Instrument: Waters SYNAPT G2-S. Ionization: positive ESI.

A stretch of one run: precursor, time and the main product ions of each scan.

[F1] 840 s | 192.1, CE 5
192.4 | 29 / 192.2 | 14 / 192.1 | 32 / 192.1 | 100 / 162.1 | 24 / 151.1 | 18 / 151.1 | 18 / 150.1 | 26 / 137.1 | 14 / 137.1 | 25 / 136.3 | 12 / 136.1 | 18 / 126.1 | 25 / 113.0 | 12 / 112.1 | 21 / 107.1 | 13 / 106.5 | 17 / 81.1 | 19.

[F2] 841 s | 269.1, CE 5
269.2 | 5 / 269.1 | 100 / 254.8 | 3 / 243.1 | 2 / 241.1 | 25 / 229.1 | 8 / 214.0 | 5 / 213.0 | 2 / 209.5 | 3 / 203.1 | 5 / 202.5 | 3 / 201.1 | 4 / 173.7 | 3 / 155.1 | 3 / 151.0 | 4 / 147.1 | 2 / 121.1 | 4 / 97.3 | 3.

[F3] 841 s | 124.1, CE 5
124.3 | 63 / 124.1 | 100 / 124.1 | 70 / 111.0 | 33 / 108.4 | 43.

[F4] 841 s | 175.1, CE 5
175.1 | 100 / 162.1 | 31 / 161.1 | 43 / 160.1 | 49 / 158.1 | 73 / 138.1 | 45 / 137.1 | 31 / 137.1 | 75 / 135.1 | 29 / 134.1 | 43 / 121.1 | 35 / 120.1 | 29 / 108.1 | 65 / 96.1 | 41 / 65.0 | 31 / 61.2 | 35.

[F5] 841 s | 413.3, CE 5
413.3 | 100 / 413.2 | 27 / 413.2 | 33 / 408.1 | 24 / 397.2 | 18 / 396.4 | 22 / 374.3 | 18 / 373.2 | 22 / 364.2 | 16 / 356.5 | 14 / 348.2 | 22 / 327.0 | 35 / 246.2 | 26 / 238.0 | 12 / 189.1 | 24 / 179.0 | 12 / 111.4 | 73 / 52.8 | 17.

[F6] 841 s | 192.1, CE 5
192.2 | 59 / 192.1 | 49 / 192.1 | 46 / 192.1 | 41 / 177.1 | 82 / 175.1 | 41 / 162.1 | 100 / 153.1 | 69 / 151.1 | 36 / 150.1 | 67 / 142.1 | 69 / 135.0 | 49 / 124.1 | 38 / 122.1 | 90 / 110.1 | 79 / 98.1 | 100 / 84.1 | 58.

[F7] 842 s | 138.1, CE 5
138.3 | 63 / 138.1 | 100 / 121.1 | 66 / 120.4 | 49 / 105.1 | 40 / 99.0 | 38 / 91.5 | 35 / 86.0 | 63 / 84.3 | 34 / 79.4 | 34 / 71.4 | 38 / 62.5 | 47 / 59.7 | 35 / 59.4 | 41 / 56.6 | 46 / 55.7 | 54 / 55.1 | 50 / 51.0 | 89.

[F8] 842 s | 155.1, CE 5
155.2 | 27 / 155.1 | 25 / 151.1 | 21 / 139.1 | 22 / 127.9 | 49 / 111.3 | 100 / 97.1 | 41 / 96.9 | 40.

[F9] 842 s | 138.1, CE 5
138.1 | 58 / 138.1 | 52 / 132.5 | 45 / 124.2 | 100 / 122.1 | 48 / 112.5 | 22 / 104.9 | 48 / 101.0 | 28 / 99.0 | 29 / 99.0 | 66 / 98.3 | 23 / 72.1 | 51.

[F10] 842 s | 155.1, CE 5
155.2 | 13 / 155.1 | 14 / 155.1 | 100 / 98.1 | 23.

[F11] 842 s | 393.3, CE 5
393.3 | 100 / 340.3 | 15 / 293.0 | 28 / 268.9 | 16 / 224.7 | 12 / 213.2 | 12 / 189.1 | 11 / 161.9 | 13 / 129.6 | 11 / 123.1 | 13 / 106.8 | 15 / 83.3 | 11 / 70.6 | 22 / 70.0 | 13 / 68.5 | 11 / 65.8 | 19 / 65.7 | 15 / 64.2 | 17.

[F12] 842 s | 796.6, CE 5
796.7 | 50 / 796.6 | 75 / 796.6 | 63 / 781.2 | 52 / 755.5 | 58 / 710.1 | 47 / 690.1 | 48 / 649.5 | 81 / 585.4 | 89 / 579.5 | 100 / 571.3 | 47 / 434.4 | 82 / 340.1 | 53 / 296.4 | 61 / 227.2 | 65 / 225.5 | 56 / 153.8 | 63 / 86.0 | 68.

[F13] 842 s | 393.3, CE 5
393.3 | 100 / 370.3 | 8 / 352.4 | 18 / 325.9 | 5 / 266.8 | 8 / 266.7 | 8 / 266.7 | 11 / 247.7 | 8 / 243.2 | 16 / 225.1 | 12 / 168.5 | 8 / 159.1 | 6 / 152.6 | 6 / 121.5 | 16 / 99.1 | 10.

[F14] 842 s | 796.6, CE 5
796.7 | 47 / 796.6 | 31 / 796.6 | 40 / 796.6 | 57 / 796.4 | 31 / 714.3 | 36 / 692.9 | 43 / 690.1 | 31 / 619.5 | 52 / 604.2 | 35 / 602.9 | 34 / 568.1 | 44 / 272.3 | 33 / 255.0 | 100 / 227.2 | 38 / 111.7 | 56 / 104.8 | 40 / 70.7 | 45.

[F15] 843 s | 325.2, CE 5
325.2 | 65 / 295.0 | 20 / 284.2 | 18 / 281.2 | 47 / 239.0 | 14 / 229.1 | 14 / 223.1 | 14 / 183.2 | 15 / 176.1 | 20 / 175.1 | 20 / 163.1 | 29 / 150.6 | 14 / 147.7 | 17 / 142.8 | 26 / 141.7 | 17 / 119.7 | 17 / 105.9 | 100 / 78.2 | 17.

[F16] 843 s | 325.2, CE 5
325.3 | 21 / 325.2 | 36 / 325.2 | 100 / 293.2 | 41 / 271.1 | 17 / 211.0 | 15 / 201.1 | 12 / 168.0 | 9 / 129.4 | 24 / 114.1 | 17 / 98.1 | 14 / 75.0 | 11 / 73.8 | 10 / 73.6 | 10.

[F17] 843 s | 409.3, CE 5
290.9 | 62 / 283.2 | 52 / 260.3 | 100 / 243.3 | 47 / 229.0 | 49 / 226.4 | 57 / 225.1 | 53 / 222.6 | 52 / 189.3 | 59 / 187.0 | 46 / 134.7 | 77 / 129.0 | 66 / 81.6 | 44 / 78.4 | 48 / 68.3 | 75 / 61.6 | 43 / 58.9 | 54 / 57.6 | 58.

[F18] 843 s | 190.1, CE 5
190.1 | 57 / 190.1 | 79 / 189.8 | 21 / 183.5 | 21 / 180.4 | 24 / 174.0 | 57 / 158.8 | 81 / 157.1 | 19 / 151.1 | 26 / 150.1 | 29 / 149.1 | 36 / 124.1 | 24 / 122.1 | 100 / 112.1 | 28 / 98.1 | 34 / 91.1 | 21 / 75.1 | 24.

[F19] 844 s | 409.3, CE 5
409.3 | 100 / 409.2 | 17 / 391.2 | 14 / 381.3 | 13 / 366.2 | 12 / 363.5 | 11 / 311.6 | 45 / 300.6 | 13 / 298.3 | 16 / 273.2 | 11 / 257.9 | 13 / 223.1 | 10 / 209.1 | 13 / 166.0 | 11 / 147.6 | 10.

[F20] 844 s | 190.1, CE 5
190.1 | 100 / 190.1 | 24 / 172.1 | 46 / 162.1 | 53 / 161.1 | 36 / 161.1 | 19 / 150.1 | 36 / 149.1 | 43 / 130.1 | 24 / 124.1 | 26 / 123.1 | 30 / 123.1 | 22 / 120.1 | 43 / 109.1 | 30 / 107.1 | 65 / 53.0 | 26.

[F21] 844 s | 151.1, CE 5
151.1 | 100 / 151.1 | 29 / 145.0 | 31 / 134.1 | 26 / 123.1 | 45 / 119.0 | 26 / 115.5 | 30 / 109.6 | 29 / 107.1 | 26 / 104.8 | 22 / 95.2 | 22 / 95.1 | 44 / 86.5 | 27 / 84.1 | 27 / 74.9 | 38 / 64.0 | 22 / 63.2 | 42 / 50.1 | 44.

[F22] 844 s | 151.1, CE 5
151.1 | 40 / 151.1 | 36 / 136.1 | 74 / 133.0 | 32 / 132.1 | 36 / 111.1 | 48 / 110.1 | 38 / 92.1 | 58 / 88.6 | 42 / 85.0 | 100 / 61.0 | 32 / 56.8 | 30.

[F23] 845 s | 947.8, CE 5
941.7 | 42 / 931.8 | 46 / 924.6 | 47 / 865.8 | 41 / 852.5 | 41 / 827.3 | 60 / 747.9 | 43 / 601.9 | 54 / 389.2 | 68 / 387.2 | 79 / 319.2 | 47 / 270.7 | 42 / 207.8 | 74 / 177.5 | 100 / 161.7 | 42 / 90.9 | 50 / 73.0 | 40 / 56.3 | 85.

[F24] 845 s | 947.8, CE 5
947.8 | 96 / 929.0 | 51 / 925.5 | 41 / 914.9 | 44 / 909.9 | 100 / 901.8 | 40 / 847.0 | 50 / 816.3 | 50 / 763.3 | 75 / 756.7 | 90 / 726.6 | 82 / 725.1 | 49 / 686.8 | 82 / 545.0 | 40 / 506.2 | 72 / 441.4 | 82 / 310.5 | 81 / 87.4 | 66.

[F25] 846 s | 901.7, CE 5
901.7 | 100 / 875.9 | 37 / 864.5 | 29 / 796.6 | 26 / 796.2 | 39 / 515.6 | 25 / 415.7 | 23 / 333.2 | 22 / 286.6 | 25 / 213.1 | 24 / 209.7 | 27 / 200.8 | 23 / 168.1 | 27 / 158.9 | 26 / 118.5 | 31 / 92.6 | 26 / 65.0 | 25 / 64.4 | 40.

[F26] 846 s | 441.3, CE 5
441.3 | 51 / 441.3 | 100 / 403.2 | 16 / 398.6 | 14 / 377.8 | 12 / 359.1 | 12 / 355.6 | 12 / 350.1 | 16 / 333.8 | 14 / 266.5 | 14 / 215.1 | 20 / 188.5 | 16 / 185.1 | 12 / 130.1 | 18 / 106.6 | 16 / 94.3 | 12 / 60.1 | 20 / 50.8 | 25.

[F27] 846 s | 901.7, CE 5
901.7 | 87 / 901.7 | 100 / 901.4 | 38 / 879.0 | 38 / 851.4 | 40 / 811.3 | 40 / 726.0 | 50 / 679.5 | 32 / 676.8 | 37 / 667.1 | 38 / 633.0 | 54 / 611.5 | 50 / 557.9 | 44 / 556.9 | 44 / 482.3 | 90 / 375.0 | 44 / 305.5 | 45 / 257.3 | 41.

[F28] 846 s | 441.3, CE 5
441.4 | 13 / 441.3 | 100 / 429.1 | 9 / 429.1 | 33 / 429.1 | 8 / 425.3 | 9 / 408.8 | 22 / 365.4 | 20 / 350.8 | 13 / 349.7 | 25 / 302.5 | 16 / 301.1 | 18 / 256.2 | 22 / 131.1 | 15 / 108.4 | 11 / 66.9 | 11.

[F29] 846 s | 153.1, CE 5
141.7 | 29 / 136.6 | 52 / 132.9 | 100 / 130.4 | 43 / 123.1 | 71 / 112.9 | 33 / 106.7 | 51 / 101.9 | 38 / 100.6 | 36 / 89.0 | 34 / 82.6 | 47 / 81.2 | 44 / 80.4 | 58 / 77.0 | 39 / 71.3 | 49 / 56.6 | 56 / 52.2 | 27 / 51.5 | 30.

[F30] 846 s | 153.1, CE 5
153.1 | 100 / 153.1 | 15 / 141.4 | 14 / 138.1 | 14 / 138.1 | 28 / 114.1 | 20 / 113.1 | 14 / 111.5 | 40 / 98.2 | 13 / 69.2 | 13.

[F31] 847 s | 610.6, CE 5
610.6 | 100 / 578.5 | 68 / 284.5 | 54 / 283.3 | 63 / 282.9 | 52 / 253.8 | 63 / 235.0 | 58 / 225.0 | 50 / 135.3 | 59 / 116.8 | 54 / 98.6 | 70 / 77.2 | 48 / 74.7 | 59 / 70.1 | 49 / 64.9 | 50 / 63.9 | 54 / 62.5 | 57 / 53.4 | 48.

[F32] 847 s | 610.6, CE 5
610.6 | 65 / 610.6 | 100 / 610.3 | 42 / 582.0 | 49 / 574.2 | 53 / 535.5 | 38 / 531.1 | 33 / 525.3 | 37 / 469.9 | 45 / 431.7 | 42 / 357.1 | 37 / 331.0 | 100 / 319.6 | 54 / 283.3 | 88 / 262.4 | 92 / 255.2 | 79 / 203.7 | 61 / 160.4 | 32.

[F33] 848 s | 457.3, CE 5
446.7 | 85 / 443.3 | 61 / 432.2 | 98 / 420.5 | 61 / 405.4 | 55 / 396.3 | 56 / 389.9 | 55 / 361.7 | 56 / 348.4 | 73 / 254.3 | 100 / 223.3 | 53 / 168.2 | 89 / 161.5 | 92 / 141.1 | 64 / 140.6 | 59 / 121.0 | 89 / 89.7 | 76 / 52.6 | 58.

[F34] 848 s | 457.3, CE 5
457.3 | 43 / 457.2 | 62 / 451.7 | 68 / 435.1 | 65 / 427.2 | 59 / 421.0 | 81 / 320.6 | 41 / 293.3 | 76 / 285.3 | 46 / 255.2 | 62 / 236.8 | 51 / 176.3 | 54 / 135.1 | 43 / 133.1 | 76 / 124.6 | 100 / 105.6 | 81 / 86.7 | 59.

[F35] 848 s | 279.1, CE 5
279.1 | 5 / 279.1 | 100 / 252.1 | 3 / 243.2 | 6 / 240.1 | 3 / 212.6 | 3 / 206.3 | 4 / 201.1 | 5 / 201.0 | 27 / 185.5 | 6 / 165.1 | 4 / 137.8 | 4 / 92.1 | 3 / 86.1 | 3 / 86.0 | 4 / 83.5 | 5 / 64.9 | 3 / 53.4 | 3.

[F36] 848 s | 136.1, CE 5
136.1 | 100 / 123.1 | 15 / 121.1 | 19 / 117.0 | 18 / 113.6 | 12 / 112.1 | 18 / 110.1 | 20 / 97.1 | 27 / 84.4 | 16 / 82.3 | 60 / 66.5 | 27.

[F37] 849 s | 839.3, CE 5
839.3 | 49 / 814.9 | 30 / 788.6 | 30 / 779.6 | 36 / 762.4 | 60 / 617.8 | 36 / 614.8 | 57 / 550.6 | 27 / 533.0 | 30 / 509.7 | 40 / 492.8 | 27 / 492.2 | 44 / 427.9 | 27 / 393.5 | 43 / 318.2 | 40 / 318.0 | 100 / 78.9 | 27 / 68.7 | 42.

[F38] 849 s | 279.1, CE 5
279.5 | 2 / 279.1 | 100 / 271.2 | 4 / 261.1 | 4 / 240.3 | 2 / 204.1 | 3 / 202.1 | 3 / 201.0 | 22 / 180.6 | 2 / 174.1 | 2 / 173.1 | 2 / 171.0 | 2 / 134.0 | 2 / 115.1 | 3 / 109.1 | 1 / 105.0 | 4 / 80.0 | 2.

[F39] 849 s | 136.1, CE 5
136.1 | 53 / 134.1 | 59 / 82.3 | 76 / 54.9 | 100.

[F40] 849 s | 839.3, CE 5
839.5 | 14 / 839.3 | 100 / 694.9 | 17 / 664.5 | 14 / 658.9 | 14 / 565.2 | 17 / 486.9 | 18 / 422.3 | 42 / 333.9 | 17 / 285.8 | 18 / 148.9 | 15.

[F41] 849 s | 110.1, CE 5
110.1 | 100 / 106.5 | 21 / 105.5 | 22 / 104.3 | 41 / 98.5 | 15 / 97.0 | 22 / 96.1 | 18 / 96.1 | 21 / 91.0 | 22 / 89.2 | 34 / 87.8 | 15 / 82.4 | 15 / 67.9 | 15 / 64.7 | 23 / 62.2 | 24 / 60.5 | 22 / 56.3 | 19 / 52.4 | 23.

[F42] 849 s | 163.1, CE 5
163.1 | 100 / 149.0 | 20 / 147.1 | 29 / 146.3 | 25 / 139.1 | 30 / 125.1 | 29 / 122.1 | 29 / 121.1 | 40 / 121.1 | 51 / 107.1 | 87 / 100.1 | 24 / 83.9 | 22.

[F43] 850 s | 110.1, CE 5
110.1 | 100 / 69.0 | 17.

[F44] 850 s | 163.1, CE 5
163.1 | 43 / 163.1 | 100 / 163.1 | 37 / 150.1 | 25 / 138.7 | 30 / 125.0 | 25 / 121.1 | 27 / 119.5 | 32 / 111.1 | 43 / 110.1 | 34 / 105.9 | 48 / 97.1 | 35 / 85.1 | 37 / 84.1 | 60 / 81.0 | 39 / 72.1 | 65 / 69.2 | 34.

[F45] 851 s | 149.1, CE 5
149.1 | 100 / 134.0 | 67 / 125.1 | 41 / 121.1 | 28 / 109.1 | 34 / 107.3 | 47 / 95.1 | 28 / 94.1 | 21 / 84.1 | 60.

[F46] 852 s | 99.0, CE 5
67.7 | 100.

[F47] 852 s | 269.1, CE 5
269.1 | 100 / 255.2 | 22 / 241.1 | 37 / 236.9 | 14 / 228.4 | 11 / 213.0 | 20 / 187.5 | 14 / 187.1 | 12 / 176.5 | 11 / 147.7 | 12 / 135.4 | 13 / 112.7 | 20 / 70.7 | 14 / 67.9 | 14 / 66.1 | 22 / 62.9 | 11 / 60.5 | 11 / 53.1 | 11.

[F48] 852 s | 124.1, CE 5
124.1 | 96 / 124.1 | 67 / 94.0 | 60 / 88.7 | 100 / 83.1 | 88 / 67.0 | 76.

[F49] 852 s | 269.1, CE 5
269.3 | 7 / 269.2 | 5 / 269.2 | 6 / 269.1 | 100 / 253.5 | 5 / 252.6 | 7 / 245.9 | 5 / 241.1 | 17 / 240.1 | 6 / 214.0 | 4 / 213.0 | 22 / 198.1 | 5 / 175.1 | 7 / 164.1 | 8 / 160.2 | 5 / 159.1 | 4 / 135.0 | 5 / 125.7 | 4.

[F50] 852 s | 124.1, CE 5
124.1 | 100 / 106.3 | 8 / 83.1 | 16.

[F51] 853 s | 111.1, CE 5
111.1 | 100 / 104.1 | 32 / 101.4 | 17 / 97.2 | 24 / 96.7 | 18 / 96.6 | 24 / 92.7 | 17 / 83.4 | 19 / 82.4 | 32 / 81.5 | 18 / 76.8 | 40 / 71.5 | 30 / 65.6 | 20 / 64.9 | 69 / 61.5 | 23 / 59.3 | 25 / 55.2 | 46 / 54.4 | 20.

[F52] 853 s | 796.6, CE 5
796.7 | 42 / 796.6 | 100 / 730.8 | 29 / 617.0 | 40 / 596.0 | 31 / 589.4 | 28 / 584.4 | 47 / 575.6 | 37 / 520.3 | 34 / 500.9 | 36 / 481.3 | 37 / 415.7 | 27 / 376.9 | 41 / 339.8 | 28 / 300.1 | 30 / 271.0 | 30 / 227.2 | 63 / 174.6 | 27.

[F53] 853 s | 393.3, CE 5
393.3 | 100 / 393.3 | 30 / 393.2 | 19 / 393.1 | 29 / 381.8 | 42 / 378.1 | 16 / 322.9 | 35 / 298.4 | 22 / 297.5 | 15 / 261.3 | 76 / 252.2 | 32 / 201.2 | 40 / 186.9 | 18 / 149.0 | 25 / 129.5 | 22 / 93.9 | 19.

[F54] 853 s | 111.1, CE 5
111.1 | 100 / 95.1 | 90 / 70.1 | 80.

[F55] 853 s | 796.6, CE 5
796.6 | 100 / 781.6 | 24 / 759.2 | 10 / 737.4 | 9 / 715.7 | 8 / 697.9 | 8 / 681.8 | 10 / 651.0 | 13 / 541.4 | 15 / 493.9 | 10 / 480.1 | 9 / 468.0 | 12 / 446.9 | 31 / 360.3 | 35 / 228.2 | 10 / 227.2 | 41 / 227.2 | 20 / 194.2 | 9.

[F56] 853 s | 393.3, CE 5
393.3 | 100 / 364.1 | 25 / 353.4 | 47 / 323.1 | 22 / 317.2 | 27 / 281.7 | 33 / 269.8 | 28 / 245.5 | 59 / 167.1 | 43 / 120.8 | 24 / 80.2 | 36.

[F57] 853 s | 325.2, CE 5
325.2 | 73 / 325.2 | 63 / 304.5 | 78 / 267.1 | 89 / 239.1 | 58 / 239.1 | 72 / 223.1 | 100 / 214.2 | 74 / 197.1 | 62 / 191.8 | 57 / 176.6 | 60 / 162.1 | 57 / 146.7 | 63 / 135.5 | 100 / 104.9 | 74 / 79.9 | 91 / 62.9 | 69 / 58.7 | 78.

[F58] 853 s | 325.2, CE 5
325.2 | 100 / 325.2 | 55 / 325.2 | 18 / 325.0 | 18 / 294.1 | 31 / 289.8 | 28 / 287.0 | 26 / 274.6 | 20 / 249.2 | 39 / 221.1 | 19 / 215.1 | 34 / 204.8 | 16 / 194.2 | 20 / 188.1 | 18 / 166.7 | 22 / 78.9 | 18 / 75.2 | 28 / 55.9 | 19.

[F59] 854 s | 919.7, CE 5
919.7 | 100 / 904.8 | 86 / 894.8 | 69 / 846.4 | 66 / 733.6 | 64 / 724.3 | 73 / 661.4 | 77 / 638.8 | 64 / 513.4 | 65 / 470.9 | 61 / 416.3 | 68 / 366.5 | 84 / 317.6 | 78 / 306.2 | 73 / 291.6 | 71 / 194.7 | 75 / 79.0 | 74 / 70.4 | 62.

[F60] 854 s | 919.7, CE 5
920.1 | 20 / 919.7 | 100 / 912.0 | 13 / 883.0 | 20 / 858.8 | 14 / 821.6 | 18 / 685.7 | 11 / 683.0 | 26 / 666.0 | 18 / 620.2 | 25 / 527.5 | 17 / 436.4 | 13 / 410.6 | 11 / 264.6 | 12 / 214.2 | 14 / 203.2 | 12 / 202.7 | 14 / 63.3 | 12.

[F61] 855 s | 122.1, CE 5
111.6 | 45 / 98.5 | 51 / 94.5 | 40 / 88.0 | 39 / 87.2 | 47 / 81.3 | 45 / 78.9 | 36 / 77.7 | 47 / 75.1 | 42 / 69.8 | 47 / 69.2 | 43 / 62.3 | 36 / 60.4 | 43 / 59.3 | 47 / 56.4 | 41 / 56.3 | 38 / 53.9 | 42 / 50.4 | 100.

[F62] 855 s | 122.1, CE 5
122.1 | 100 / 122.1 | 33 / 107.1 | 37 / 105.0 | 85 / 95.1 | 82 / 94.1 | 50 / 93.7 | 46 / 83.1 | 80 / 60.8 | 47 / 59.8 | 64 / 59.7 | 59 / 57.8 | 57.

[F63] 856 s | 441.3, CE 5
441.3 | 100 / 406.9 | 29 / 384.2 | 43 / 364.7 | 35 / 341.0 | 43 / 315.2 | 30 / 301.3 | 40 / 276.1 | 36 / 263.9 | 38 / 193.1 | 32 / 177.8 | 29 / 142.5 | 32 / 102.1 | 30 / 96.8 | 27 / 96.6 | 50 / 94.5 | 34 / 85.5 | 26 / 75.1 | 31.

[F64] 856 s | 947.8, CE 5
947.8 | 63 / 947.7 | 57 / 877.9 | 36 / 866.0 | 42 / 858.6 | 59 / 838.9 | 57 / 824.0 | 43 / 807.7 | 51 / 799.8 | 41 / 794.5 | 52 / 706.2 | 41 / 675.1 | 36 / 656.5 | 49 / 651.5 | 49 / 616.3 | 71 / 532.1 | 100 / 485.3 | 98 / 126.3 | 59.

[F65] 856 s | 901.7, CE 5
901.7 | 100 / 901.6 | 32 / 863.9 | 25 / 834.3 | 21 / 811.7 | 34 / 714.0 | 28 / 701.4 | 23 / 687.2 | 58 / 686.3 | 25 / 656.6 | 47 / 625.9 | 65 / 561.7 | 41 / 550.8 | 42 / 332.1 | 28 / 176.8 | 21 / 166.3 | 23 / 106.2 | 27 / 64.5 | 37.

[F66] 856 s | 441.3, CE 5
441.3 | 100 / 441.2 | 13 / 355.4 | 19 / 330.8 | 17 / 313.8 | 35 / 255.8 | 29 / 241.1 | 15 / 171.1 | 20 / 144.6 | 11 / 140.3 | 11 / 136.5 | 16 / 89.6 | 18.

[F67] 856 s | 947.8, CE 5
947.8 | 100 / 947.6 | 14 / 917.8 | 15 / 875.8 | 22 / 835.0 | 19 / 834.1 | 13 / 775.4 | 13 / 643.5 | 12 / 591.3 | 14 / 572.4 | 21 / 520.1 | 14 / 463.3 | 18 / 405.3 | 13 / 382.5 | 21 / 178.3 | 13 / 175.4 | 16 / 145.9 | 36 / 78.9 | 23.

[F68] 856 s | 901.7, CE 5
901.8 | 43 / 901.7 | 100 / 901.7 | 28 / 894.0 | 96 / 893.5 | 28 / 883.5 | 34 / 801.5 | 35 / 782.4 | 29 / 773.9 | 41 / 771.4 | 57 / 727.5 | 53 / 681.5 | 38 / 459.0 | 63 / 336.7 | 46 / 274.9 | 34 / 81.3 | 57 / 69.0 | 28 / 59.8 | 42.

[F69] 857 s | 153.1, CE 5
153.4 | 49 / 153.1 | 75 / 136.0 | 49 / 135.3 | 43 / 125.2 | 62 / 121.4 | 89 / 115.8 | 52 / 113.1 | 51 / 112.3 | 52 / 111.0 | 54 / 91.8 | 63 / 88.5 | 100 / 86.2 | 45 / 75.3 | 44 / 74.9 | 42 / 60.9 | 100 / 59.2 | 48 / 52.7 | 45.

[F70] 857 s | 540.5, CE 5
540.5 | 14 / 540.4 | 15 / 540.4 | 17 / 535.8 | 35 / 531.1 | 14 / 510.6 | 16 / 482.2 | 14 / 468.9 | 25 / 435.3 | 16 / 350.3 | 22 / 347.9 | 24 / 338.1 | 24 / 233.7 | 14 / 177.1 | 15 / 124.8 | 13 / 124.8 | 21 / 89.1 | 100 / 62.0 | 19.

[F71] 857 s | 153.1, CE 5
153.1 | 100 / 153.1 | 26 / 126.4 | 35 / 124.9 | 37 / 110.1 | 25 / 102.7 | 33 / 98.1 | 43 / 94.0 | 25.

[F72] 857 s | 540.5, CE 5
540.5 | 27 / 540.4 | 45 / 525.4 | 48 / 509.9 | 24 / 496.9 | 32 / 485.7 | 34 / 482.0 | 66 / 409.8 | 29 / 302.0 | 32 / 293.0 | 24 / 255.1 | 24 / 237.1 | 39 / 183.2 | 31 / 164.5 | 45 / 156.2 | 24 / 121.7 | 42 / 115.1 | 100 / 86.5 | 68.

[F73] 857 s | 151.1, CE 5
151.1 | 93 / 148.7 | 57 / 140.3 | 47 / 115.8 | 100 / 114.0 | 53 / 111.1 | 85 / 110.1 | 60 / 109.0 | 75 / 95.0 | 53 / 94.8 | 75 / 88.8 | 46 / 82.0 | 48 / 74.9 | 58 / 72.4 | 57 / 71.8 | 62 / 70.3 | 57 / 69.2 | 60 / 68.3 | 92.

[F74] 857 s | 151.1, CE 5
151.4 | 40 / 151.1 | 51 / 136.1 | 62 / 134.1 | 32 / 130.5 | 49 / 124.1 | 32 / 122.1 | 98 / 115.9 | 100 / 110.1 | 32 / 110.0 | 34 / 101.9 | 46 / 75.3 | 40 / 72.9 | 32 / 69.9 | 32.
